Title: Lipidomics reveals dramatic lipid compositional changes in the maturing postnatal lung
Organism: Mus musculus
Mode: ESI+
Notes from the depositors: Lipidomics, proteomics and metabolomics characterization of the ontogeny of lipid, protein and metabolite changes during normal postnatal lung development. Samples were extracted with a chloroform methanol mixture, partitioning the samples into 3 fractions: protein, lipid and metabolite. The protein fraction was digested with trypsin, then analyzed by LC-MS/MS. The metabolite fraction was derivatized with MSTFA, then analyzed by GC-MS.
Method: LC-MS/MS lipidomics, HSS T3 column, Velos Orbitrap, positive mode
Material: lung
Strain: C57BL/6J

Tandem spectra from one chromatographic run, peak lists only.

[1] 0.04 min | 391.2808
113.1002:28 148.9585:100 166.9583:18 261.1129:21 279.0656:84 280.0945:3 373.1481:7 373.9716:5 382.2658:2

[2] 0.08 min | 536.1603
149.0438:46 167.0543:16 221.0828:9 223.0621:9 225.0409:3 239.0930:6 281.0492:56 299.0597:100 326.9630:3 341.0155:7 344.9741:22 355.0681:2 359.0257:17 415.0342:41

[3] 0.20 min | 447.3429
83.1160:3 85.0618:21 99.0670:19 140.0960:2 141.0634:61 148.9555:7 167.0015:6 258.1018:3 288.0052:5 289.0873:100 299.2104:4 307.1083:31 307.7472:4 315.2192:2 343.1746:6 353.3436:3 359.1791:2 370.9855:3 374.2913:2 377.3438:2 387.0221:2 405.9595:2 411.2923:4 426.7837:4 429.0728:19 429.9023:6 431.0883:90 432.0761:2

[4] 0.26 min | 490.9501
158.0599:13 193.0884:11 224.1704:11 232.9442:11 251.2082:17 273.1434:21 293.2998:16 295.2031:12 327.1386:17 333.0927:11 335.0966:23 336.1856:38 346.9531:18 375.4171:15 406.9900:23 419.1512:26 428.4766:52 430.0865:15 430.9967:33 431.9994:21 433.0013:36 446.3479:19 449.0561:18 449.6797:32 454.7658:16 456.2332:33 472.8573:100 473.8739:57

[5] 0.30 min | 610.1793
149.0437:15 167.0542:3 221.0827:26 239.0930:15 266.9979:2 281.0493:10 285.0078:31 299.0597:21 344.9736:5 355.0675:100 373.0789:2 400.9824:10 415.0340:10 418.9923:8

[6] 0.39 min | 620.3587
134.9722:19 140.0587:10 318.8064:12 334.1478:49 352.1114:9 374.6595:32 434.3918:10 479.1385:5 522.2540:33 531.4899:5 549.5938:9 560.2418:23 562.0939:9 567.2737:31 576.7786:8 578.7815:24 579.6582:23 592.1203:15 602.3197:100 603.4420:21

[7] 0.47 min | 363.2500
95.1271:3 99.0690:24 149.0288:14 162.9763:3 189.1305:3 246.9520:100 247.9988:5 251.0029:3 263.1781:3 265.0187:15 303.0479:6 318.0202:4 320.2350:3 321.1077:4 328.0746:3 345.2255:17 346.0824:4

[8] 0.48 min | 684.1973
117.9873:3 119.8919:3 149.0434:31 167.0539:5 171.2134:4 185.2014:5 213.8677:4 221.0822:28 223.0612:6 225.0408:31 239.0930:22 275.1833:3 281.0492:11 283.2443:4 285.0072:20 299.0593:16 341.0155:39 342.9904:5 352.6775:3 355.0667:51 359.0254:100 400.9811:5 423.9284:3 429.0839:29 475.0071:7 517.2041:3 606.0146:4 651.9511:4

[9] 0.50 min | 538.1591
149.0435:62 151.0395:13 167.0541:22 221.0820:12 223.0627:9 239.0934:6 241.0892:5 253.2572:3 270.8759:4 281.0489:38 282.0480:19 283.0459:44 299.0590:77 300.0595:33 301.0564:100 341.0167:4 343.0132:6 344.9714:6 345.9734:4 346.9721:16 359.0258:7 360.0219:3 361.0239:18 375.2555:4 415.0320:7 416.0327:10 417.0310:75 505.1016:9

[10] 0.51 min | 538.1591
281.0819:10 282.0713:6 282.9868:12 300.7778:3 417.0522:2 505.0938:38 519.5255:2 521.0792:100

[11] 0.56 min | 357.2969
113.1264:5 114.9840:49 133.0699:15 171.1658:6 191.1038:4 215.0824:3 225.0444:3 227.0762:21 244.2345:3 245.1772:100 247.2283:11 258.9781:3 268.9771:3 296.7462:5 300.0592:3 313.1900:5 313.9301:2 316.6922:13 321.2744:3 327.0752:3 339.0163:42 340.0181:37

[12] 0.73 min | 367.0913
115.1102:10 132.9940:18 137.1492:13 161.1113:9 179.2226:13 187.1879:14 193.1917:13 214.0788:10 233.1520:9 239.1212:15 240.1841:9 241.1113:9 247.2043:25 251.2253:17 254.0245:9 255.2585:23 265.1718:8 283.3282:16 284.8655:11 299.0212:15 301.2704:11 307.0021:13 309.1071:100 309.9886:8 325.3298:10 331.3480:26 340.1325:39 349.2234:67

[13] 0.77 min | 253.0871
85.0544:2 134.9941:4 138.0194:11 147.1219:3 155.1950:3 156.0450:2 159.0590:3 161.1884:5 169.0133:3 175.0792:3 176.9547:6 178.1650:10 182.0935:4 183.2366:4 191.1185:3 193.0124:3 195.1246:9 196.1677:27 197.1787:2 207.1738:7 208.0422:2 210.2577:3 211.0817:8 217.0517:10 217.8008:5 221.2101:9 235.1984:100 236.1707:16

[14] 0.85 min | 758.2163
183.9785:11 221.0447:8 265.0287:5 280.9804:90 299.0948:7 341.0290:13 355.1432:12 413.6806:4 414.9245:11 429.0499:42 503.1378:100 503.8752:3 573.6521:8 612.4586:4 677.0610:3 698.6766:16 700.4423:4 701.7288:3 740.3062:10 740.9188:5

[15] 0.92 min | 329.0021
98.9835:100 174.9907:22 176.9872:10 187.0748:2 187.1105:8 252.9966:3

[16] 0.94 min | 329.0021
159.0992:2 163.0078:2 174.9956:17 176.9785:3 187.2095:6 205.0272:4 210.9906:4 215.1945:3 250.9435:50 251.9849:3 252.9451:100 254.0677:3 255.2916:5 261.2504:3 266.9585:3 269.2519:18 287.1342:4 300.2892:4 301.3017:7 311.0371:19 312.2771:3

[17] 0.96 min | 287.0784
131.0216:5 141.1842:3 147.0610:18 151.0569:3 166.1311:6 177.0466:100 178.0398:10 181.8837:4 186.8839:9 191.1008:7 195.1831:3 204.9741:3 213.2044:2 221.1844:5 223.0477:5 224.1824:4 224.8282:9 227.0273:24 231.0451:11 232.0767:6 243.0311:21 245.9671:7 252.1861:5 255.1129:7 257.7994:5 259.0120:4 269.0705:70 270.3250:23

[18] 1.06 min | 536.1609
149.0436:45 167.0541:16 221.0825:11 223.0619:8 225.0404:3 239.0930:6 281.0487:51 299.0592:100 326.9634:3 341.0144:5 344.9738:23 359.0250:16 415.0337:38

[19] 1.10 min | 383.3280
95.0417:5 121.0882:6 145.0501:8 157.1337:5 161.0104:6 163.0307:19 171.0204:4 174.9572:13 177.0892:9 189.1609:8 191.1092:5 213.1906:7 225.0894:5 247.1505:69 248.2133:8 255.1596:11 267.0959:9 269.1015:5 271.2520:8 290.3619:5 301.2762:4 313.3627:4 325.2723:10 327.1483:6 338.7633:8 355.2974:7 365.2007:100 366.0238:13

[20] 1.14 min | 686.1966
221.9629:3 267.0448:5 281.1161:6 340.9784:9 342.0153:17 343.0595:21 355.1439:20 356.0561:5 357.3084:13 371.1638:9 385.8015:5 429.1623:54 429.9695:18 431.1212:100 445.4401:5 447.1172:4 485.2828:3 544.8127:2 614.8404:3 623.9720:4 625.6396:2 642.4008:4 650.0530:7 655.4253:7 668.1443:4

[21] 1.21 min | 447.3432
85.1189:14 99.0952:11 111.0983:2 141.0476:69 148.9693:8 179.1447:2 289.1392:100 289.7466:5 307.1139:41 343.2242:5 356.1820:3 371.2728:3 387.0394:5 387.9568:3 402.6924:7 403.8774:2 406.6700:2 428.9845:8 430.2292:12 431.0782:71

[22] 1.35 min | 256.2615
82.1049:9 113.9937:8 124.9962:3 149.0720:8 154.1366:5 156.1017:11 183.1957:7 184.1588:15 194.9902:10 196.1351:28 199.2514:3 211.0931:15 213.8005:14 214.8243:5 215.7757:7 223.9365:11 238.1708:100 239.1845:21

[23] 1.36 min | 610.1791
149.0437:14 167.0540:5 221.0824:25 225.0419:2 239.0931:18 281.0488:12 285.0074:32 299.0591:22 344.9733:5 355.0672:100 400.9814:12 415.0334:8 418.9925:8

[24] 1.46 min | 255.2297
88.0732:6 121.0379:7 127.1664:6 135.0464:2 137.1187:2 139.0829:5 141.1707:4 157.1844:3 163.1718:4 165.2122:4 171.0999:10 185.1888:3 195.0587:4 198.2327:5 209.2482:20 213.1355:3 219.2108:24 227.1451:2 237.1742:100 238.1289:7

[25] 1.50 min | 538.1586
148.1176:4 149.0437:71 150.0427:7 151.0403:21 167.0542:23 169.0502:6 221.0819:9 223.0617:8 281.0490:43 282.0480:17 283.0464:44 299.0592:81 300.0597:42 301.0567:100 343.0117:6 344.9740:15 345.9728:10 346.9717:28 348.7621:5 359.0283:6 360.0282:5 361.0229:21 379.9756:4 416.0359:10 417.0321:63 455.3241:4 486.7865:4 505.1074:5

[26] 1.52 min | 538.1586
281.0136:10 282.1351:3 283.0060:12 505.0722:39 520.0496:8 521.0661:100 521.8846:4

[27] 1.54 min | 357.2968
97.0375:5 115.0816:41 133.0834:21 135.0070:4 163.0936:4 191.0989:4 221.1928:7 223.1248:4 227.1935:44 242.2618:4 245.1060:100 251.0589:7 257.1118:5 265.3207:31 270.0287:6 283.2711:25 297.0367:22 299.1000:10 311.1952:7 312.9102:21 313.8065:4 315.9919:22 321.2828:16 322.3344:3 337.1791:4 338.9940:84 340.0446:26 341.0116:9

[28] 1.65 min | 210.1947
97.9864:3 132.0869:3 138.0344:100 153.1043:17 166.0144:4 167.9665:8 192.1181:14 193.0508:5

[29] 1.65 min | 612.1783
149.0435:17 151.0416:6 167.0532:5 181.9896:4 221.0827:26 223.0797:13 237.9741:4 239.0928:16 241.0890:6 281.0522:5 283.0463:6 285.0074:28 286.0083:8 287.0042:20 299.0586:16 301.0578:10 355.0667:56 356.0689:33 357.0649:100 375.0786:4 402.9770:12 406.9340:5 417.0287:6 420.9894:8 456.4960:4 479.0174:4 570.3217:4 580.2484:4

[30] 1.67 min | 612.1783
221.1973:2 223.0517:6 281.0407:3 282.1854:2 283.0910:2 299.0536:3 329.1620:3 354.9662:52 356.0446:31 356.9797:100 358.1693:2 371.0780:3 373.0600:7 415.1008:2 480.3351:2 491.0598:3 519.0203:2 542.8002:7 579.1697:12 593.6980:3 594.6796:7 595.3085:3

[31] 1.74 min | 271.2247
94.9005:28 95.1059:25 98.9750:36 103.9265:25 124.0877:34 128.9521:45 149.9729:28 164.8448:25 206.1409:32 230.1387:100

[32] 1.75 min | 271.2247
95.1178:2 109.1114:12 155.1292:3 173.8084:6 187.0494:8 197.1493:7 209.0257:6 211.1625:9 229.1223:7 235.2798:28 243.2508:6 253.1759:100 254.1311:21

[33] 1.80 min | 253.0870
97.0811:2 123.1173:4 125.0865:5 138.1042:8 139.1037:6 165.1123:7 175.0292:10 178.0620:6 183.0948:2 193.1973:6 196.1492:23 207.1463:8 211.1257:15 217.1962:30 235.1829:100 236.0869:20

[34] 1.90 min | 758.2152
184.0190:11 221.1802:4 281.0734:58 300.0529:4 340.9706:15 355.0726:17 415.0518:4 429.0683:49 503.0800:100 503.6996:2 513.3920:4 673.6617:2 695.9945:4 698.2990:8 713.3087:2 714.7661:5 720.7527:8 722.7285:6 726.3510:3

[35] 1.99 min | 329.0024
98.9835:100 99.9184:2 128.9525:4 143.1424:3 174.9905:24 176.9874:13 187.1109:6 280.8816:2 311.1910:2

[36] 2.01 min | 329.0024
99.0033:3 159.0986:2 175.0580:8 176.9925:8 187.1263:3 217.0807:3 230.1635:4 240.2159:4 245.2675:3 250.8963:46 253.0466:100 262.8459:3 269.0935:8 273.1037:2 284.1139:11 284.8987:3 287.3521:3 297.2593:3 311.2353:18

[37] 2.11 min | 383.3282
81.0889:6 119.0990:4 123.1229:8 159.1900:6 163.1932:22 172.9990:5 175.0472:11 177.1237:9 189.1768:8 205.1612:5 210.1260:5 229.1982:6 247.1883:100 253.2007:6 257.1465:9 271.1165:4 285.2670:5 295.1390:6 299.1765:4 303.0894:6 322.9517:7 325.3569:12 339.1638:7 341.8220:5 355.4309:7 365.3604:93 366.4073:7 383.3297:91

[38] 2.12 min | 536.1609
149.0436:47 167.0540:16 221.0824:9 223.0618:8 225.0411:4 239.0932:7 281.0488:50 299.0592:100 326.9630:2 341.0157:6 344.9737:24 359.0254:16 415.0336:42 503.1060:2

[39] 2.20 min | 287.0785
78.9605:5 85.0745:11 96.1100:6 100.0251:9 125.1066:7 129.0764:10 163.0053:9 177.0522:100 183.9817:6 192.2007:8 204.9323:2 213.1306:7 224.9316:13 227.0306:9 230.2202:9 239.7798:12 241.9213:6 243.0536:16 245.8807:6 250.9299:5 257.9873:5 259.1303:6 268.0912:8 269.0356:55 270.0773:66 271.0635:3

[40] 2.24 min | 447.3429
99.0793:17 141.0443:65 148.9919:7 167.2082:3 289.0424:100 307.1256:28 342.9728:4 364.4124:3 386.9016:4 387.7690:3 406.8181:2 411.4272:2 420.7767:3 429.2528:11 429.9145:6 431.0388:40 432.2781:2

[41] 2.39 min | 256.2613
84.0907:7 172.1456:11 173.0066:13 182.1511:12 187.0867:12 192.1422:12 196.0922:10 196.9854:26 197.9609:12 210.9791:6 214.9129:15 216.0267:4 220.2092:31 228.2380:5 238.1290:100 239.2030:89 240.1003:8

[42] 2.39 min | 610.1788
149.0437:15 167.0541:3 221.0824:26 225.0410:2 239.0932:16 281.0491:11 285.0077:32 299.0595:22 344.9743:6 355.0672:100 400.9815:10 415.0335:11 418.9921:7

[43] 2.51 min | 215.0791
95.0857:27 96.9613:17 98.9752:36 172.9426:100

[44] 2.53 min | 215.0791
59.0803:100 97.1225:2 117.0945:28 133.0657:2 147.0248:3 154.9719:10 158.9744:3 173.2115:10 173.9249:5 187.0685:2 197.1023:15 198.0948:5

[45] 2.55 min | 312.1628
191.0326:2 206.9785:2 214.0724:2 214.9826:2 221.0013:12 239.1181:4 249.1120:6 253.0739:4 267.0211:100 267.9586:3 284.2068:2 295.1822:3

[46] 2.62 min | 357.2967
113.0745:7 115.0099:39 132.9760:23 175.0911:5 190.7834:6 210.9685:13 227.2418:10 245.1678:100 257.1248:6 265.0590:11 277.0321:5 283.1874:9 293.2753:5 294.1010:28 295.2429:8 296.8571:14 298.1157:6 299.0126:8 311.0618:9 312.0695:52 313.1258:23 315.1173:4 320.8905:7 325.1137:5 339.1769:63 340.1943:13 341.1558:76 341.9995:6

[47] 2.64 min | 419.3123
127.1391:57 149.0284:15 199.1154:5 205.0613:7 212.0583:5 244.1620:5 275.0331:100 276.9248:14 293.2109:12 296.1244:8 307.0497:15 320.8508:7 348.9695:7 356.0899:30 358.3160:5 359.1639:18 361.0763:6 363.2483:42 373.4234:6 374.0500:23 375.1334:18 376.1496:11 377.0205:12 387.8925:7 401.2853:31 402.3098:36 403.3375:5 410.9020:23

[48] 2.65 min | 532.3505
319.1069:4 375.1692:100 431.2312:77 487.2932:27 532.3510:4

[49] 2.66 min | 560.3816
313.2301:8 335.1100:3 356.2663:3 358.3604:3 359.2300:7 365.2230:3 388.2933:22 388.9494:3 401.3593:4 403.2822:100 435.3252:6 440.2827:3 449.1512:4 461.2774:7 479.4929:12 485.0124:4 487.4409:9 496.3135:7 497.2820:13 501.3699:4 514.7169:4 515.3430:21 517.1108:5 525.3096:6 529.2164:7 542.2746:33 543.2646:10 551.8679:3

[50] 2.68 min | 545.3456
139.0744:7 186.1254:8 235.1066:10 311.2564:10 360.2898:9 363.2259:8 373.3669:6 388.1996:19 392.3773:10 420.3965:35 425.1936:6 435.3117:6 436.3393:8 440.4804:6 445.2904:6 454.2275:8 464.2973:19 480.6776:7 481.3468:16 482.4415:15 489.3545:8 499.3649:8 500.3474:100 509.7799:6 512.2913:7 513.3133:23 527.3322:71 528.2298:27

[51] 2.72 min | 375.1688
263.0450:51 319.1071:100 375.1698:50
